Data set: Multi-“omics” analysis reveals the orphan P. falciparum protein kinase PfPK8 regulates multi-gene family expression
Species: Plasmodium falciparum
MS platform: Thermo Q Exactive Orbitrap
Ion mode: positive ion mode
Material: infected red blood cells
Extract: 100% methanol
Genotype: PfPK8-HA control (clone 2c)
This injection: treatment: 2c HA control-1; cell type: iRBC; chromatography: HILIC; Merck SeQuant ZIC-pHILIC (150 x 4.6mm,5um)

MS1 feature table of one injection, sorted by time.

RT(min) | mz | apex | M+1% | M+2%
4.82 | 171.065 | 8.6e5 | - | -
4.82 | 355.222 | 8.4e5 | - | -
4.82 | 496.375 | 6.0e5 | - | -
4.82 | 157.086 | 4.6e5 | - | -
4.82 | 218.139 | 4.4e5 | - | -
4.82 | 483.364 | 4.0e5 | - | -
4.82 | 173.081 | 3.5e5 | - | -
4.82 | 122.171 | 3.3e5 | - | -
4.82 | 204.123 | 3.0e5 | - | -
4.84 | 393.223 | 1.3e6 | - | -
4.84 | 412.797 | 1.2e6 | - | -
4.84 | 470.261 | 1.2e6 | - | -
4.84 | 190.269 | 4.1e5 | - | -
4.84 | 190.395 | 3.8e5 | - | -
4.85 | 256.639 | 1.3e6 | - | -
4.85 | 230.139 | 4.8e5 | - | -
4.85 | 396.224 | 4.7e5 | - | -
4.85 | 759.643 | 4.4e5 | - | -
4.87 | 87.176 | 1.4e6 | - | -
4.87 | 100.075 | 1.2e6 | - | -
4.87 | 231.170 | 1.1e6 | - | -
4.87 | 894.418 | 9.6e5 | - | -
4.87 | 86.066 | 8.4e5 | - | -
4.87 | 733.615 | 5.2e5 | - | -
4.87 | 689.559 | 3.5e5 | - | -
4.88 | 442.266 | 1.0e6 | - | -
4.88 | 331.254 | 7.2e5 | - | -
4.88 | 193.600 | 3.2e5 | - | -
4.90 | 232.154 | 4.5e5 | - | -
4.90 | 177.127 | 3.8e5 | - | -
4.91 | 462.349 | 1.3e6 | - | -
4.91 | 86.066 | 1.1e6 | - | -
4.91 | 787.664 | 1.1e6 | - | -
4.91 | 245.149 | 9.6e5 | - | -
4.91 | 89.842 | 6.8e5 | - | -
4.91 | 419.214 | 3.1e5 | - | -
4.91 | 86.728 | 2.6e5 | - | -
4.93 | 795.575 | 9.6e5 | - | -
4.93 | 86.952 | 9.3e5 | - | -
4.93 | 722.561 | 8.7e5 | - | -
4.93 | 832.585 | 7.5e5 | - | -
4.93 | 111.044 | 3.5e5 | - | -
4.94 | 798.601 | 1.0e6 | - | -
4.94 | 257.267 | 1.0e6 | - | -
4.94 | 124.087 | 7.8e5 | - | -
4.94 | 171.101 | 3.9e5 | - | -
4.96 | 285.299 | 7.8e5 | - | -
4.96 | 812.678 | 3.6e5 | - | -
4.98 | 247.166 | 1.1e6 | - | -
4.99 | 814.624 | 1.2e6 | - | -
4.99 | 392.287 | 9.3e5 | - | -
4.99 | 229.154 | 2.6e5 | - | -
4.99 | 85.842 | 2.5e5 | - | -
5.01 | 761.441 | 1.2e6 | - | -
5.02 | 90.066 | 4.4e5 | - | -
5.02 | 87.846 | 4.0e5 | - | -
5.04 | 761.735 | 1.3e6 | - | -
5.04 | 414.235 | 1.0e6 | - | -
5.04 | 708.545 | 6.2e5 | - | -
5.04 | 624.555 | 5.8e5 | - | -
5.04 | 803.638 | 5.6e5 | - | -
5.05 | 598.539 | 6.9e5 | - | -
5.05 | 797.588 | 6.8e5 | - | -
5.05 | 434.244 | 6.3e5 | - | -
5.05 | 89.954 | 2.5e5 | - | -
5.05 | 258.181 | 2.3e5 | - | -
5.05 | 169.085 | 2.2e5 | - | -
5.05 | 119.085 | 2.2e5 | - | -
5.07 | 750.592 | 6.3e5 | - | -
5.07 | 791.561 | 5.1e5 | - | -
5.07 | 122.096 | 4.5e5 | - | -
5.07 | 633.527 | 3.4e5 | - | -
5.07 | 357.283 | 2.5e5 | - | -
5.08 | 429.373 | 6.6e5 | - | -
5.10 | 636.604 | 3.0e5 | - | -
5.11 | 223.064 | 5.4e5 | - | -
5.11 | 193.600 | 2.8e5 | - | -
5.13 | 87.287 | 6.7e5 | - | -
5.13 | 86.178 | 5.4e5 | - | -
5.13 | 729.524 | 5.3e5 | - | -
5.13 | 663.574 | 3.2e5 | - | -
5.15 | 626.571 | 1.2e6 | - | -
5.15 | 838.628 | 9.2e5 | - | -
5.15 | 603.535 | 5.4e5 | - | -
5.15 | 605.549 | 5.3e5 | - | -
5.15 | 87.621 | 5.2e5 | - | -
5.16 | 87.846 | 5.0e5 | - | -
5.16 | 734.638 | 3.6e5 | - | -
5.19 | 171.113 | 9.2e5 | - | -
5.19 | 586.540 | 7.3e5 | - | -
5.19 | 759.643 | 4.3e5 | - | -
5.19 | 381.298 | 3.7e5 | - | -
5.19 | 179.106 | 3.6e5 | - | -
5.19 | 228.179 | 3.4e5 | - | -
5.19 | 234.133 | 2.4e5 | - | -
5.21 | 767.542 | 1.2e6 | - | -
5.21 | 764.529 | 6.5e5 | - | -
5.21 | 732.621 | 3.7e5 | - | -
5.21 | 496.340 | 3.6e5 | - | -
5.22 | 349.266 | 9.8e5 | - | -
